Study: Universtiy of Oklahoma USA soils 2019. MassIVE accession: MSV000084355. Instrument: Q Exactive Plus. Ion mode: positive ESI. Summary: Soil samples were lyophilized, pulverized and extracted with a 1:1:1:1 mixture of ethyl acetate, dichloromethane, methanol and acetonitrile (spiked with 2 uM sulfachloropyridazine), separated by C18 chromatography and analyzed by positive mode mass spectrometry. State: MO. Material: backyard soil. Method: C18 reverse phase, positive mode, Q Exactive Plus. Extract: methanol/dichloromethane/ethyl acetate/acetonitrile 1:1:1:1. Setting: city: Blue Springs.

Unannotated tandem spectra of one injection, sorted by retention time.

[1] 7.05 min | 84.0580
56.050: 636
84.056: 999

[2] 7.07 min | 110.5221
56.966: 96
69.045: 59
72.938: 69
77.999: 145
87.004: 999
88.005: 220
88.024: 77
96.010: 122
97.010: 106
99.014: 66

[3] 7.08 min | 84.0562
56.050: 456
84.056: 999

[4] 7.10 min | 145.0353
62.930: 339
70.987: 34
78.998: 78
84.960: 59
97.008: 109
103.956: 115
121.966: 834
122.019: 999
140.030: 35
145.035: 299

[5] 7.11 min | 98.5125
56.050: 40
56.966: 999
57.045: 85
70.066: 35
81.070: 22

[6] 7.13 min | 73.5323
50.029: 173
56.050: 999
57.034: 340
63.419: 158
70.905: 162

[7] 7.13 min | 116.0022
55.031: 29
60.045: 63
70.066: 999

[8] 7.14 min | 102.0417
56.966: 999
70.013: 118
79.018: 478
88.024: 226

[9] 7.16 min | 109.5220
67.055: 20
69.045: 42
72.938: 47
77.999: 141
86.007: 40
87.004: 999
90.948: 37
96.010: 156
98.014: 41

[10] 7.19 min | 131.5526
69.071: 28
86.097: 999
97.008: 34
99.003: 224
122.019: 419

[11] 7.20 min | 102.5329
56.966: 999
70.013: 110
79.018: 367
88.024: 171

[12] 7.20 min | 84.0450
56.050: 199
73.032: 15
84.045: 999
